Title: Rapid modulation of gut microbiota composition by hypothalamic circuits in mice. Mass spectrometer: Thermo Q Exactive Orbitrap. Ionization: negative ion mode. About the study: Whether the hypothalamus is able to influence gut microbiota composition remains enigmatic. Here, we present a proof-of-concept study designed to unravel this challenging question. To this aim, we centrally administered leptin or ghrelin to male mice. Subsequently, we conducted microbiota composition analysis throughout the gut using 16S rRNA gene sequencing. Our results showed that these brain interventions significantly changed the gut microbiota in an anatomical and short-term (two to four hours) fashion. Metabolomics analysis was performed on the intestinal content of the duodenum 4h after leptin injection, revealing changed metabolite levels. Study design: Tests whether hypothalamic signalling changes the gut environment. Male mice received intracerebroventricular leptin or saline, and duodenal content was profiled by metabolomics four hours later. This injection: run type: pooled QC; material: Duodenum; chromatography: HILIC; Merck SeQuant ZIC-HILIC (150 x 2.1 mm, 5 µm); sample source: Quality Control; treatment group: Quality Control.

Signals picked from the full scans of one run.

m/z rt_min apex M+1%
761.5365 4.60 6.6e4 -
324.0969 4.60 6.3e4 -
220.9767 4.60 5.6e4 -
223.0469 4.60 4.2e4 -
79.9564 4.60 4.0e4 -
68.9958 4.65 9.2e5 -
180.9823 4.65 4.8e5 -
182.9827 4.65 4.2e5 -
533.1655 4.65 2.6e5 30
350.1281 4.65 2.2e5 28
337.0389 4.65 2.0e5 -
228.9851 4.65 1.9e5 -
226.0360 4.65 1.2e5 -
290.0815 4.65 9.2e4 -
91.0128 4.65 6.2e4 -
543.2622 4.65 5.9e4 -
114.0209 4.65 5.0e4 -
387.1300 4.65 4.4e4 -
144.0314 4.65 3.8e4 -
164.0726 4.65 3.3e4 -
131.0362 4.71 7.7e5 6
255.0722 4.71 6.6e5 -
239.0775 4.71 4.8e5 -
175.0258 4.71 4.4e5 -
296.0810 4.71 4.4e5 -
66.0097 4.71 3.9e5 -
71.0139 4.71 3.5e5 -
182.9811 4.71 3.2e5 -
113.0257 4.71 3.1e5 -
276.9887 4.71 2.2e5 -
228.9826 4.71 2.1e5 -
148.0251 4.71 1.6e5 -
347.1351 4.71 1.4e5 -
263.0382 4.71 1.4e5 -
101.0255 4.71 1.2e5 -
161.0466 4.71 1.2e5 -
132.0316 4.71 1.1e5 -
138.0209 4.71 8.5e4 -
278.9858 4.71 7.6e4 -
166.0519 4.71 7.3e4 -
110.9771 4.71 6.9e4 -
263.0581 4.71 6.7e4 -
105.0168 4.71 6.6e4 -
126.9063 4.71 6.2e4 -
191.0027 4.71 6.0e4 -
73.9707 4.71 5.7e4 -
112.9826 4.71 5.6e4 -
338.0550 4.71 5.5e4 -
160.8981 4.71 5.3e4 -
396.0908 4.71 4.9e4 -
430.1939 4.71 4.9e4 -
192.0677 4.71 4.2e4 -
453.3055 4.71 3.3e4 -
161.0110 4.71 3.2e4 -
119.0363 4.76 4.5e5 -
204.0885 4.76 1.1e5 -
265.0825 4.76 1.0e5 -
84.0096 4.76 9.2e4 -
72.9932 4.76 9.2e4 -
145.0631 4.76 9.1e4 -
178.9782 4.76 8.9e4 -
138.0321 4.76 8.9e4 -
249.0616 4.76 8.5e4 -
187.0267 4.76 7.4e4 -
140.9973 4.76 7.0e4 -
137.0256 4.76 5.5e4 -
219.0324 4.76 5.3e4 -
187.0986 4.76 5.1e4 -
140.9875 4.76 4.8e4 -
109.0420 4.76 4.7e4 -
158.0107 4.76 4.5e4 -
191.0571 4.76 4.5e4 -
339.2005 4.76 4.1e4 -
115.9220 4.76 3.4e4 -
291.0833 4.82 5.9e5 12
250.0681 4.82 4.9e5 -
281.0544 4.82 3.0e5 -
83.0255 4.82 2.9e5 -
223.0500 4.82 2.4e5 -
163.0623 4.82 2.3e5 -
96.0099 4.82 2.0e5 -
211.0467 4.82 1.8e5 -
168.0160 4.82 1.7e5 -
245.0780 4.82 1.7e5 -
130.9312 4.82 1.6e5 -
183.0052 4.82 1.6e5 -
507.2230 4.82 1.3e5 -
308.0729 4.82 1.3e5 -
329.0816 4.82 1.3e5 -
417.1990 4.82 1.1e5 -
128.9843 4.82 1.1e5 -
308.0811 4.82 1.0e5 -
166.0156 4.82 1.0e5 -
268.0306 4.82 1.0e5 -
155.8754 4.82 1.0e5 -
236.0603 4.82 9.8e4 -
96.9610 4.82 9.3e4 -
283.0515 4.82 8.7e4 -
118.9054 4.82 7.9e4 -
82.9465 4.82 7.6e4 -
